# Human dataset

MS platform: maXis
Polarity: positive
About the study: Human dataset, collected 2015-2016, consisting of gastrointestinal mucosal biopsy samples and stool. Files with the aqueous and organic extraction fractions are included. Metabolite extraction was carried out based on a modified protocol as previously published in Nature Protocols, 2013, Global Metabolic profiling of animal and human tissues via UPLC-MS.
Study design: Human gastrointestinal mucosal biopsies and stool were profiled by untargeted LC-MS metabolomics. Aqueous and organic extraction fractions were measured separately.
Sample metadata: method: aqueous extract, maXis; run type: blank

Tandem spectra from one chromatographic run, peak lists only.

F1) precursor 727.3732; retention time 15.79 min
mass,rel_int
133.0807,70
195.0881,59
213.1268,63
265.1182,59
265.1441,67
294.1579,61
315.1823,67
589.3090,71
625.3216,65
634.9711,78
655.8570,61
662.8422,88
669.0022,67
683.3132,60
690.3614,65
696.5529,79
706.3511,62
707.0152,113
707.6813,63
725.3482,80
725.6873,106
727.3728,999

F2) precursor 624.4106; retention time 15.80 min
mass,rel_int
177.1042,41
248.9013,51
330.9974,44
344.2086,37
351.9420,51
393.9422,37
475.9621,84
477.9592,45
478.9613,40
539.9713,101
540.9813,49
547.2778,44
557.9875,39
580.6716,39
588.3703,43
601.0217,41
610.2621,40
621.0385,41
621.4349,37
621.9910,772
622.3662,51
624.4095,999

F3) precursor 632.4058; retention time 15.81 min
mass,rel_int
88.9079,69
142.1557,66
175.1232,67
257.2285,67
272.1824,143
277.1667,74
330.2004,69
371.2652,71
378.7248,105
425.3093,65
453.3301,68
551.3495,65
588.3607,69
596.3694,117
629.0416,78
629.3893,154
629.5629,66
629.7174,242
630.3773,155
632.4047,999

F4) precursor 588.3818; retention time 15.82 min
mass,rel_int
133.0746,153
151.0768,112
151.1012,107
195.1071,339
221.1584,109
251.0541,111
261.0569,118
285.1053,105
338.1068,114
346.1992,116
420.3819,116
543.3833,130
555.1318,109
565.3317,107
585.0346,128
585.4194,112
586.0345,114
586.3325,105
586.3740,170
586.5876,111
586.6816,198
588.3819,999

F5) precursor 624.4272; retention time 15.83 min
mass,rel_int
141.1562,38
199.2213,39
248.9720,44
258.2426,47
331.9427,46
351.9483,38
393.9545,57
402.9958,49
415.9509,40
455.9508,48
475.9775,97
477.9665,86
491.5023,41
539.9908,129
540.9969,53
557.9932,67
612.3982,38
620.3137,38
621.3943,38
622.0079,822
622.3887,96
624.4291,999

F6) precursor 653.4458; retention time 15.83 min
mass,rel_int
185.1884,33
250.1740,31
265.1852,32
277.1913,34
301.2102,32
323.2147,35
331.2764,44
375.2507,31
390.2336,36
428.2886,31
438.2683,32
438.7678,31
445.2606,31
610.0491,33
617.4253,34
617.8952,33
629.3907,31
629.7308,59
630.4543,37
634.6738,34
635.0594,45
653.4457,999

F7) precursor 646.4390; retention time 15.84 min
mass,rel_int
177.1086,81
185.1830,72
213.0464,70
243.0415,66
255.1505,69
313.1805,73
343.2347,66
402.8841,73
436.3105,80
541.4131,66
576.3568,70
610.9105,94
629.4316,68
642.7468,68
643.0871,73
643.4106,126
643.7437,129
644.0640,226
644.2484,80
644.4053,203
644.7494,82
646.4402,999

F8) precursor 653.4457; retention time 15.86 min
mass,rel_int
102.0642,45
117.0845,47
133.0782,62
199.1929,48
257.2338,47
281.8533,37
293.7327,47
313.1905,39
345.7244,37
373.2121,35
414.3549,35
554.8474,43
564.3693,37
568.3619,35
600.5704,35
604.7181,43
629.0765,56
630.0485,39
634.0720,40
649.0553,35
651.4087,64
653.4469,999

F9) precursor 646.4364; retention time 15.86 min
mass,rel_int
124.0773,76
213.1017,70
219.1442,68
228.1569,68
280.1972,69
345.2256,67
409.2522,78
409.7430,70
447.3652,72
454.1300,71
504.2750,75
553.2004,78
588.6613,71
600.4048,72
604.6908,71
643.4140,73
643.7424,250
644.0723,296
644.3986,163
644.5024,83
644.7357,111
646.4389,999

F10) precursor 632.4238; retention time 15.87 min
mass,rel_int
177.1038,113
195.1125,70
205.1335,63
323.2070,71
338.2294,63
438.2699,62
475.2751,65
510.3145,65
563.3640,72
565.3047,62
574.3581,69
609.7143,63
609.9057,72
614.7162,66
628.7375,68
629.0669,76
629.4160,79
629.7440,198
630.0596,111
630.3996,151
630.4460,88
632.4230,999

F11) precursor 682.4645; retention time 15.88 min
mass,rel_int
117.0847,86
199.1947,84
200.0862,57
205.1394,69
239.1247,60
242.1713,59
287.1947,60
319.9955,65
343.0245,56
438.7632,65
588.8209,64
615.0370,56
618.9200,56
635.0588,64
646.4528,102
647.7499,63
657.7545,60
658.1003,71
659.0803,66
662.1051,57
679.4219,63
682.4664,999

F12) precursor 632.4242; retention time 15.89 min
mass,rel_int
283.2502,60
316.6865,63
357.2057,66
379.7264,76
586.3731,60
595.4063,62
595.9009,108
598.8525,62
609.9160,57
628.7236,66
628.8676,60
629.6704,65
629.7313,178
630.0632,196
630.7383,61
632.4210,999

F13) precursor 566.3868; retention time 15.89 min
mass,rel_int
158.9607,113
203.0692,85
220.1932,92
237.1156,110
244.9594,99
284.2715,103
311.2449,89
359.2071,101
366.9983,87
367.3221,119
415.2823,96
424.2458,98
442.2969,91
484.2618,85
496.5827,110
520.2960,92
545.3929,85
557.3321,85
563.3653,188
563.5322,92
566.3886,999

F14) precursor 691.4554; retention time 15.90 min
mass,rel_int
141.1579,121
144.0715,57
217.1158,71
258.1849,56
274.1810,62
278.2013,55
373.2132,69
375.2350,58
454.2617,56
589.8970,63
624.4236,103
624.9258,96
644.4102,99
649.0963,60
654.4294,112
654.9943,58
672.7738,61
687.7602,68
688.4301,91
688.9731,55
689.4270,72
691.4564,999

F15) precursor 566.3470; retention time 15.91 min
mass,rel_int
158.9418,90
168.0396,74
171.1224,58
177.0941,54
196.1108,64
226.9297,76
243.2257,63
245.9519,56
250.9396,68
283.2437,56
324.3004,54
351.1358,72
413.1213,83
447.2374,89
494.0397,58
522.2244,63
548.3480,54
551.7698,57
562.0093,68
563.3078,120
564.3995,99
566.3466,999

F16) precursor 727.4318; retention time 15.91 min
mass,rel_int
257.2177,74
329.2228,72
375.1717,107
380.2074,78
404.7368,73
495.2731,72
532.8112,79
561.7738,90
624.3781,105
659.0497,83
663.3737,72
672.7497,74
685.4609,73
691.4054,92
697.3564,87
697.4299,110
697.9235,98
707.0585,78
719.2779,76
725.4416,76
725.7668,77
727.4350,999

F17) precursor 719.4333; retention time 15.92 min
mass,rel_int
133.0735,78
180.0984,81
183.0823,75
199.1972,87
293.1947,100
313.3904,98
488.7918,75
519.2806,80
629.3669,78
629.8357,105
649.3707,103
653.4046,171
668.7087,93
673.0721,86
683.4065,84
690.3980,79
698.0600,93
713.7976,75
716.7389,87
717.0898,163
717.4095,171
719.4323,999

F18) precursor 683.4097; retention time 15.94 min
mass,rel_int
117.0764,41
141.1506,86
165.0845,42
213.1242,46
241.1131,60
251.1570,51
255.1309,48
464.2399,46
476.7211,44
515.2736,50
629.0281,44
646.4205,50
649.3721,48
659.0398,83
662.7216,62
663.3586,50
681.3972,103
681.4334,45
681.7236,71
681.9040,48
683.4127,999

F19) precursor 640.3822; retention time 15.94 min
mass,rel_int
146.1157,92
295.0937,87
313.1584,89
331.1843,97
389.3034,100
407.2184,100
504.7492,88
532.8710,88
575.2239,84
592.6591,88
604.3734,89
615.3294,93
619.9977,87
637.4194,105
637.9431,88
638.0324,134
638.1422,87
638.3655,164
638.7003,496
640.3804,999

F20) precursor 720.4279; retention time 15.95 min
mass,rel_int
99.1029,69
272.1809,74
321.1725,72
431.2416,79
640.3832,72
653.3066,76
653.4034,110
653.7120,86
654.4047,137
655.9003,71
658.9020,72
673.4462,72
673.7145,70
678.0604,78
683.4095,76
717.0648,134
717.3041,71
717.4384,133
717.7365,109
718.3605,77
718.6440,72
720.4275,999

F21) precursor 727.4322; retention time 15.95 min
mass,rel_int
243.1483,85
294.1759,82
315.1736,133
316.2684,80
389.2289,110
455.2897,84
536.3041,88
575.8915,80
624.2614,87
657.3773,155
658.7081,102
662.3965,139
668.3595,83
682.0516,91
690.4140,82
697.4197,104
702.0555,146
708.0424,88
722.4108,90
724.9293,112
725.4166,133
727.4337,999

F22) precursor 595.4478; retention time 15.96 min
mass,rel_int
144.0745,41
149.1337,32
163.1569,37
255.0696,37
289.0269,33
294.9495,34
352.7590,36
409.2975,43
443.2906,33
478.4736,56
505.3672,33
559.4853,39
592.0020,36
592.6019,39
593.3888,54
593.5181,56
595.4498,999

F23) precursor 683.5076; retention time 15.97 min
mass,rel_int
141.1716,45
175.1395,42
199.0949,69
315.2919,50
331.2271,50
389.2655,48
453.3748,48
525.9705,51
615.8990,62
631.6068,43
638.7715,77
639.1226,47
647.4872,45
648.5041,45
653.4542,46
659.4619,58
662.9193,45
663.4691,43
679.4835,56
681.5116,52
681.8143,60
683.5090,999

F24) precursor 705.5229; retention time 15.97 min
mass,rel_int
115.0839,77
158.9792,70
199.0977,96
279.2098,60
294.9438,60
509.1616,65
555.3927,59
615.4680,62
615.5933,61
624.4582,58
639.4644,62
669.4856,60
674.7122,79
682.8185,65
683.1466,78
683.8088,67
701.8209,84
702.1856,102
702.8212,218
703.1826,149
703.5095,64
705.5216,999

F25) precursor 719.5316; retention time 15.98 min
mass,rel_int
74.8988,95
141.1696,110
185.1175,114
190.9753,80
213.1164,89
368.3659,90
509.3455,93
619.9905,86
648.4861,118
654.9810,93
664.8088,161
665.7834,105
672.8031,80
684.0400,102
685.0120,107
716.5091,146
716.5828,135
716.8451,248
717.1795,183
717.5018,195
717.8226,132
719.5349,999

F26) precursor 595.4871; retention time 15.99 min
mass,rel_int
120.9982,44
139.0840,38
144.0913,41
158.9778,62
239.1853,41
244.9969,47
255.0994,43
255.2614,41
259.1348,43
324.0850,48
354.0645,43
575.4575,39
589.3505,62
593.4225,39
593.5773,64
595.4891,999

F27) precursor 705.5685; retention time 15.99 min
mass,rel_int
214.1796,47
250.2074,54
255.1915,43
257.1609,59
299.0094,48
338.2762,44
345.2660,54
407.3164,42
472.7742,45
533.4064,44
601.1066,52
639.5123,43
654.5045,44
658.1765,43
659.1797,85
670.0288,69
675.5577,43
683.8665,69
702.2077,105
702.5441,107
703.5166,46
705.5696,999

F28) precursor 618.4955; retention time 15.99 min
mass,rel_int
111.1297,94
143.1208,98
290.9521,94
293.2999,122
352.0105,94
392.0128,123
394.0159,107
416.0064,90
447.3303,97
476.0447,104
478.0368,201
485.6637,110
540.0610,329
558.0715,132
576.6456,98
582.3306,103
596.1165,94
614.8132,147
615.1418,160
615.8075,129
616.1586,91
618.5007,999

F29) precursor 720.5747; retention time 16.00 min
mass,rel_int
265.7267,76
374.2629,81
392.3041,86
523.4056,79
554.9288,89
610.5106,90
617.5250,75
649.0184,79
654.5265,168
655.0284,76
668.5186,74
672.5285,74
673.5168,76
678.8481,78
679.5424,90
683.5516,201
684.0502,75
684.5471,87
717.4207,78
717.5463,128
717.8698,85
720.5787,999

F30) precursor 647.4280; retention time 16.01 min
mass,rel_int
151.0780,58
177.1084,51
188.1013,56
199.2074,46
203.0230,50
257.2456,49
301.2638,48
387.2295,50
401.7457,46
567.6587,55
591.9915,45
611.4014,45
612.0113,49
624.0629,52
643.7621,51
644.0839,84
644.4030,76
644.4528,73
644.7267,144
645.0770,79
645.3952,61
647.4304,999
